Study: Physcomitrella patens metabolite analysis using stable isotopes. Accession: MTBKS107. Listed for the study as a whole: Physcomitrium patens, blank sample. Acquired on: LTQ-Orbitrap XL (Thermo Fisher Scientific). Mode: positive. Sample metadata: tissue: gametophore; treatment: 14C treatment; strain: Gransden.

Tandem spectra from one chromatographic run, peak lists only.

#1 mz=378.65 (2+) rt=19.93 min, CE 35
peaks:
- [309.33, 2]
- [318.21, 5]
- [355.74, 2]
- [360.14, 4]
- [364.81, 22]
- [369.66, 100]

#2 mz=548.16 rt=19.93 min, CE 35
peaks:
- [282.11, 4]
- [282.95, 11]
- [377.04, 21]
- [395.08, 100]
- [477.17, 3]
- [495.18, 10]
- [512.46, 11]
- [513.21, 30]
- [529.47, 4]
- [530.62, 25]

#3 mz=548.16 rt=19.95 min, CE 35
peaks:
- [282.83, 21]
- [283.80, 11]
- [377.05, 22]
- [378.13, 23]
- [379.23, 10]
- [395.12, 100]
- [396.08, 90]
- [397.07, 38]
- [495.04, 12]
- [496.09, 9]
- [497.18, 4]
- [512.36, 4]
- [512.99, 39]
- [514.06, 47]
- [515.19, 15]
- [530.66, 38]
- [531.78, 30]
- [532.89, 6]

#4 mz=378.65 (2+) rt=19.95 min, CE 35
peaks:
- [318.18, 4]
- [360.05, 3]
- [364.80, 14]
- [369.71, 100]

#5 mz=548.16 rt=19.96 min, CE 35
peaks:
- [282.90, 5]
- [283.91, 13]
- [285.06, 4]
- [377.28, 3]
- [378.17, 11]
- [379.20, 24]
- [395.27, 12]
- [396.26, 52]
- [397.12, 100]
- [479.02, 6]
- [496.37, 3]
- [497.07, 14]
- [514.98, 62]
- [531.70, 5]
- [532.63, 31]

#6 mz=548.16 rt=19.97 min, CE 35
peaks:
- [282.12, 2]
- [282.88, 14]
- [377.10, 25]
- [395.06, 100]
- [477.16, 2]
- [494.44, 2]
- [495.04, 8]
- [512.37, 8]
- [513.16, 32]
- [529.80, 5]
- [530.75, 20]

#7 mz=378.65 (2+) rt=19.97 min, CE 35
peaks:
- [174.07, 2]
- [318.40, 5]
- [364.91, 16]
- [369.89, 100]
- [370.75, 3]

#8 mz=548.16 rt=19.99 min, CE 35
peaks:
- [282.82, 24]
- [283.94, 11]
- [377.07, 21]
- [378.12, 24]
- [379.18, 10]
- [395.16, 100]
- [396.10, 91]
- [397.20, 37]
- [478.12, 4]
- [494.99, 12]
- [496.10, 10]
- [497.11, 5]
- [512.98, 44]
- [514.07, 39]
- [515.07, 18]
- [530.71, 39]
- [531.76, 24]
- [532.86, 9]

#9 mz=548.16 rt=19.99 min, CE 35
peaks:
- [282.38, 3]
- [283.23, 7]
- [283.93, 5]
- [284.91, 6]
- [377.07, 3]
- [378.24, 11]
- [379.24, 25]
- [395.20, 12]
- [396.29, 52]
- [397.16, 100]
- [479.04, 5]
- [496.52, 5]
- [497.21, 10]
- [514.42, 17]
- [515.19, 41]
- [531.63, 6]
- [532.66, 34]

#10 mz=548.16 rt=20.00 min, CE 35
peaks:
- [282.70, 17]
- [377.18, 26]
- [395.07, 100]
- [477.04, 3]
- [494.37, 2]
- [495.00, 8]
- [512.29, 3]
- [513.01, 38]
- [529.86, 4]
- [530.72, 26]

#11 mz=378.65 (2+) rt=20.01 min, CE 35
peaks:
- [146.11, 17]
- [147.14, 4]
- [174.12, 28]
- [175.11, 8]
- [192.15, 4]
- [198.16, 4]
- [202.03, 6]
- [304.14, 4]
- [318.17, 11]
- [318.94, 4]
- [332.26, 6]
- [350.28, 7]
- [351.35, 5]
- [355.70, 6]
- [360.03, 5]
- [364.71, 43]
- [365.36, 7]
- [369.70, 100]

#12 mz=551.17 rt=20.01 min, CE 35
peaks:
- [234.11, 2]
- [282.86, 4]
- [283.88, 11]
- [285.00, 14]
- [285.99, 3]
- [378.25, 4]
- [379.11, 16]
- [380.18, 34]
- [395.06, 4]
- [396.24, 27]
- [397.22, 68]
- [398.21, 100]
- [480.13, 7]
- [497.89, 19]
- [515.37, 19]
- [516.14, 71]
- [532.92, 19]
- [533.79, 40]
